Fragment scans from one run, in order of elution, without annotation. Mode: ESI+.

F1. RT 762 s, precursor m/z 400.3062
-----
74.099 = 3.0
88.113 = 100.0
102.128 = 5.1
132.139 = 2.5
271.154 = 6.9
383.230 = 3.4
383.279 = 11.2
383.344 = 2.8
-----

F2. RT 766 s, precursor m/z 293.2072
-----
88.113 = 15.7
98.976 = 2.0
102.128 = 42.0
113.951 = 1.9
149.024 = 1.7
168.113 = 1.3
172.987 = 11.8
173.982 = 2.2
192.116 = 1.9
206.176 = 1.4
210.122 = 1.5
210.162 = 2.6
233.026 = 1.6
233.044 = 3.1
233.072 = 2.3
233.126 = 1.3
237.110 = 5.1
247.210 = 1.4
256.967 = 1.9
275.141 = 1.7
275.200 = 5.3
293.209 = 100.0
-----

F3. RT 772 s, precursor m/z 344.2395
-----
88.113 = 10.3
89.060 = 2.8
98.985 = 9.1
133.087 = 5.0
152.061 = 3.3
153.072 = 2.6
174.991 = 7.4
177.113 = 2.1
215.024 = 5.8
228.092 = 2.3
233.035 = 3.4
251.001 = 9.6
251.046 = 3.8
309.207 = 3.4
327.008 = 22.9
327.078 = 100.0
327.201 = 28.9
-----

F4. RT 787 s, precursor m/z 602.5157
-----
88.113 = 37.4
212.117 = 1.5
602.517 = 100.0
-----

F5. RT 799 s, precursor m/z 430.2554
-----
88.113 = 60.1
102.129 = 16.1
116.142 = 2.1
118.124 = 2.1
132.140 = 3.8
165.092 = 7.5
166.094 = 5.0
310.176 = 1.8
311.293 = 1.8
344.985 = 4.0
369.920 = 1.5
369.982 = 2.0
370.133 = 1.9
384.336 = 8.3
395.228 = 1.8
395.291 = 3.1
395.346 = 1.4
413.222 = 4.0
413.253 = 2.3
413.304 = 5.2
413.358 = 6.6
430.253 = 100.0
-----

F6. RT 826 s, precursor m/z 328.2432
-----
59.063 = 5.6
74.098 = 6.5
81.072 = 5.4
88.114 = 46.9
98.984 = 5.6
102.129 = 11.9
135.080 = 4.9
137.059 = 4.9
139.076 = 5.2
141.128 = 4.5
153.067 = 4.7
153.091 = 7.4
247.206 = 7.6
257.187 = 5.6
265.219 = 5.0
275.201 = 39.5
283.176 = 7.3
293.211 = 80.6
293.284 = 5.6
311.174 = 16.2
311.222 = 100.0
311.293 = 19.9
-----

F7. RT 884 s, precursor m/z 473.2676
-----
59.064 = 14.2
88.114 = 4.8
102.127 = 0.9
132.136 = 0.8
295.194 = 0.8
301.142 = 1.7
352.950 = 0.6
353.197 = 0.9
357.140 = 0.7
378.918 = 3.3
412.932 = 0.6
412.955 = 0.6
412.985 = 1.6
413.123 = 0.9
413.215 = 0.6
413.266 = 24.4
414.273 = 1.6
415.290 = 0.6
438.367 = 0.9
438.938 = 0.6
456.269 = 1.3
473.265 = 100.0
-----

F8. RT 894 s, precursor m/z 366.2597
-----
88.114 = 56.1
201.046 = 9.0
279.093 = 100.0
331.253 = 4.2
349.267 = 2.5
366.264 = 19.0
-----

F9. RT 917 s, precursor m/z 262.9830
-----
86.098 = 14.5
101.009 = 3.5
101.950 = 2.7
104.993 = 5.4
132.138 = 100.0
143.054 = 5.0
146.154 = 2.8
162.006 = 2.8
203.033 = 2.0
203.073 = 3.0
203.111 = 4.7
262.981 = 15.2
-----

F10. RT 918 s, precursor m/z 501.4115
-----
88.114 = 100.0
102.129 = 46.1
111.091 = 29.1
127.090 = 6.0
132.139 = 5.7
380.963 = 6.5
381.186 = 6.5
381.227 = 7.2
397.021 = 9.3
413.266 = 23.7
427.286 = 6.9
441.081 = 27.3
441.136 = 9.8
441.236 = 16.1
441.299 = 16.1
441.326 = 7.7
460.257 = 25.0
465.141 = 5.7
465.177 = 8.6
484.332 = 8.8
484.354 = 21.2
484.382 = 8.8
-----

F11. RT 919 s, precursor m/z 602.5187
-----
88.114 = 36.6
212.121 = 1.9
357.079 = 0.9
416.250 = 1.0
441.379 = 0.7
515.314 = 0.9
525.209 = 0.8
537.244 = 0.8
542.893 = 0.8
555.249 = 1.5
602.515 = 100.0
-----

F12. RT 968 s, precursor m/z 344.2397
-----
88.113 = 8.7
89.061 = 2.8
98.985 = 9.0
133.086 = 3.8
152.062 = 2.3
153.070 = 2.8
174.992 = 7.8
215.025 = 4.8
233.038 = 3.2
250.998 = 7.5
251.048 = 3.4
291.196 = 2.1
309.206 = 3.8
309.272 = 2.1
327.006 = 19.7
327.077 = 100.0
327.201 = 30.1
-----

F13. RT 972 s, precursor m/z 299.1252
-----
57.074 = 5.2
59.064 = 4.3
88.113 = 6.4
96.952 = 12.4
130.938 = 73.7
153.013 = 5.7
156.101 = 5.9
180.979 = 6.1
187.001 = 95.0
198.112 = 5.7
217.083 = 5.8
238.938 = 10.2
239.025 = 4.0
243.063 = 38.9
263.236 = 3.4
281.052 = 3.1
281.246 = 11.2
282.168 = 3.0
282.207 = 3.5
282.246 = 5.8
282.279 = 6.3
299.126 = 100.0
-----

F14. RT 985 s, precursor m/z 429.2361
-----
59.063 = 2.2
88.113 = 7.6
89.117 = 2.3
102.129 = 3.6
103.131 = 1.6
116.145 = 1.1
132.140 = 1.1
163.109 = 1.2
165.092 = 10.1
205.120 = 1.2
295.191 = 1.5
309.172 = 3.6
325.027 = 1.6
341.022 = 1.1
368.892 = 1.3
368.984 = 1.3
369.194 = 1.3
371.161 = 5.5
376.919 = 1.3
383.330 = 14.2
411.358 = 1.2
429.241 = 100.0
-----

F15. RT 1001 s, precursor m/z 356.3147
-----
59.063 = 3.1
74.099 = 3.2
88.114 = 87.2
102.091 = 2.3
102.128 = 18.5
116.144 = 2.1
121.064 = 3.0
161.096 = 3.2
165.088 = 2.6
227.127 = 13.5
249.185 = 7.3
253.144 = 4.2
260.934 = 2.6
293.212 = 2.5
321.162 = 2.6
321.241 = 2.7
321.313 = 2.4
339.202 = 15.0
339.246 = 6.4
339.290 = 6.5
339.326 = 6.8
356.313 = 100.0
-----

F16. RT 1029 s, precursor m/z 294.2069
-----
88.113 = 7.5
102.128 = 6.5
103.131 = 4.0
113.951 = 3.8
131.961 = 4.3
157.049 = 4.9
161.096 = 69.8
165.055 = 7.2
174.008 = 6.9
175.111 = 6.1
179.108 = 3.4
203.106 = 34.7
221.117 = 57.5
234.058 = 6.1
235.170 = 6.9
238.143 = 6.8
259.116 = 12.8
259.157 = 4.7
277.125 = 4.3
277.179 = 39.5
277.219 = 11.0
294.210 = 100.0
-----

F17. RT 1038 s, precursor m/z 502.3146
-----
88.113 = 28.4
102.129 = 1.4
111.091 = 1.3
132.138 = 1.4
313.270 = 1.2
355.285 = 1.2
369.351 = 2.4
382.038 = 1.2
382.256 = 1.2
397.974 = 1.0
414.273 = 1.5
420.192 = 1.0
442.305 = 1.1
443.262 = 0.9
466.250 = 1.0
467.285 = 1.0
467.360 = 2.1
467.384 = 1.4
467.413 = 4.6
485.345 = 4.6
485.408 = 1.1
502.316 = 100.0
-----

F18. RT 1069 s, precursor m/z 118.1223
-----
58.068 = 24.0
59.057 = 2.4
59.078 = 2.6
72.084 = 17.2
74.060 = 4.1
86.099 = 100.0
100.113 = 7.1
101.122 = 11.6
118.124 = 89.2
-----

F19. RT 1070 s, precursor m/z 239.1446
-----
59.052 = 12.1
77.043 = 8.3
84.086 = 15.1
88.114 = 19.2
105.033 = 21.2
105.044 = 7.3
127.049 = 10.6
152.070 = 11.6
154.083 = 7.8
155.089 = 20.6
163.076 = 100.0
170.079 = 10.3
179.094 = 12.6
180.901 = 8.5
183.122 = 12.8
197.090 = 41.7
197.132 = 28.7
221.018 = 7.0
221.145 = 50.3
222.149 = 10.5
222.160 = 16.4
224.125 = 10.6
-----

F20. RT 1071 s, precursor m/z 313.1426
-----
59.066 = 5.3
88.116 = 4.6
91.056 = 75.1
100.046 = 3.0
121.027 = 4.4
128.959 = 4.5
149.024 = 100.0
165.129 = 2.6
170.048 = 5.9
170.077 = 2.6
179.104 = 2.7
205.086 = 27.1
212.128 = 5.8
226.143 = 6.7
239.071 = 13.4
271.175 = 6.6
277.212 = 5.0
278.219 = 8.7
296.189 = 9.9
296.231 = 11.4
296.254 = 2.6
313.146 = 79.4
-----

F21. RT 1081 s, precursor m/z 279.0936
-----
88.115 = 3.6
98.976 = 83.4
121.029 = 2.4
136.919 = 4.6
149.023 = 31.6
158.996 = 65.5
159.033 = 42.4
171.034 = 2.4
173.047 = 3.4
177.006 = 1.8
177.043 = 2.1
177.946 = 3.3
201.045 = 38.7
205.085 = 2.8
219.015 = 11.6
219.052 = 26.5
219.089 = 9.2
260.958 = 1.9
279.092 = 100.0
-----

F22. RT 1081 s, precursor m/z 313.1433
-----
59.063 = 8.2
65.044 = 3.0
91.056 = 64.0
102.134 = 3.2
123.077 = 2.3
134.103 = 2.4
141.129 = 2.5
149.024 = 100.0
170.116 = 3.1
170.133 = 2.1
205.087 = 33.0
212.062 = 2.3
212.130 = 6.9
239.070 = 9.3
271.161 = 2.6
271.944 = 5.2
278.221 = 16.1
295.202 = 5.4
296.176 = 13.1
296.215 = 5.2
296.227 = 13.3
313.141 = 51.2
-----

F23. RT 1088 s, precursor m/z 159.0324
-----
54.990 = 14.0
56.968 = 2.9
71.954 = 5.4
97.066 = 6.5
98.976 = 100.0
99.985 = 2.2
123.082 = 2.1
141.091 = 11.1
159.032 = 3.0
-----

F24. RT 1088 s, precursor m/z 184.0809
-----
59.064 = 2.7
83.000 = 100.0
84.082 = 11.7
101.009 = 54.1
101.109 = 17.4
111.003 = 3.1
124.024 = 61.6
125.109 = 5.3
142.032 = 4.5
143.018 = 16.1
143.055 = 53.5
143.116 = 3.6
161.067 = 6.8
167.107 = 2.6
184.082 = 29.9
-----

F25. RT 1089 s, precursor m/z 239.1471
-----
59.054 = 7.8
84.082 = 10.8
98.977 = 16.8
100.971 = 7.1
105.035 = 42.5
110.020 = 9.3
117.089 = 7.0
127.050 = 12.9
128.036 = 10.3
152.076 = 6.7
155.048 = 16.5
159.006 = 8.9
159.037 = 10.8
163.076 = 100.0
166.094 = 8.4
170.082 = 9.9
180.978 = 19.1
197.091 = 18.3
197.104 = 11.7
197.148 = 6.9
221.155 = 12.8
222.154 = 12.8
-----

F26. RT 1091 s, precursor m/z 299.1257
-----
57.073 = 13.2
96.950 = 22.8
98.978 = 10.7
130.938 = 98.0
153.013 = 15.6
156.100 = 15.8
180.978 = 25.4
186.999 = 100.0
197.986 = 9.9
198.117 = 7.9
214.946 = 8.2
216.950 = 12.4
226.164 = 19.0
238.950 = 21.7
243.065 = 68.7
257.971 = 13.5
264.232 = 9.1
280.928 = 11.7
281.054 = 9.4
281.255 = 11.7
282.214 = 21.2
282.250 = 9.4
-----

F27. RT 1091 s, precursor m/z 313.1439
-----
59.063 = 9.8
59.070 = 3.8
65.041 = 4.5
91.055 = 79.6
102.129 = 2.5
121.026 = 2.8
123.079 = 3.1
134.097 = 2.2
149.022 = 100.0
162.126 = 2.4
205.083 = 34.8
239.074 = 7.5
253.051 = 7.0
277.210 = 2.1
278.215 = 3.1
296.198 = 5.9
296.226 = 17.5
296.237 = 2.7
313.142 = 73.2
-----

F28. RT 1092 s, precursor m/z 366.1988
-----
84.080 = 2.1
88.113 = 37.7
201.043 = 7.3
223.109 = 7.0
244.981 = 2.7
264.953 = 3.8
279.092 = 100.0
283.169 = 8.9
296.919 = 2.0
324.179 = 2.1
331.948 = 2.1
349.235 = 4.4
366.201 = 40.0
-----

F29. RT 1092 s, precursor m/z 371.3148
-----
59.063 = 100.0
88.113 = 25.0
98.974 = 5.0
101.059 = 9.6
111.042 = 8.3
129.059 = 37.8
147.061 = 7.6
225.144 = 3.7
241.172 = 4.5
248.960 = 5.9
249.037 = 7.9
251.059 = 7.9
251.095 = 16.5
259.186 = 25.4
266.966 = 6.8
310.978 = 6.6
311.115 = 8.8
326.281 = 27.0
354.206 = 7.0
354.253 = 4.7
354.265 = 7.0
354.347 = 21.1
-----

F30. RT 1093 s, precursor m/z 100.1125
-----
53.041 = 4.2
55.058 = 100.0
58.068 = 7.3
59.062 = 7.9
59.080 = 2.4
71.955 = 3.4
83.087 = 80.9
100.114 = 99.8
-----

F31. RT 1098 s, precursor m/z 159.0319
-----
54.989 = 12.8
55.021 = 2.1
56.968 = 3.6
71.954 = 7.8
97.065 = 7.6
98.977 = 100.0
141.091 = 10.7
159.033 = 11.2
-----

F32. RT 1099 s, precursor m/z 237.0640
-----
54.989 = 3.3
88.115 = 3.7
98.976 = 100.0
99.010 = 2.3
116.987 = 2.2
158.997 = 62.7
159.032 = 44.3
177.011 = 2.1
219.017 = 7.3
219.053 = 22.9
219.090 = 11.0
219.143 = 2.0
-----

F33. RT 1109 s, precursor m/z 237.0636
-----
54.989 = 3.9
81.074 = 2.1
88.114 = 2.6
98.977 = 100.0
99.013 = 3.6
116.985 = 2.4
149.059 = 2.1
158.997 = 62.2
159.033 = 42.9
177.009 = 2.4
177.053 = 2.1
195.083 = 2.5
195.952 = 2.3
219.016 = 8.4
219.053 = 22.8
219.090 = 10.4
219.142 = 4.1
-----

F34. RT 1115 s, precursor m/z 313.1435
-----
59.064 = 8.0
88.112 = 2.2
91.056 = 74.2
121.031 = 2.3
149.023 = 100.0
205.085 = 30.1
212.092 = 2.3
212.127 = 3.8
239.071 = 6.0
253.036 = 2.4
271.940 = 3.1
277.214 = 2.9
278.221 = 6.4
295.225 = 5.6
296.141 = 3.7
296.227 = 17.6
313.144 = 57.4
-----

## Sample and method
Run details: run type: pooled QC
Project: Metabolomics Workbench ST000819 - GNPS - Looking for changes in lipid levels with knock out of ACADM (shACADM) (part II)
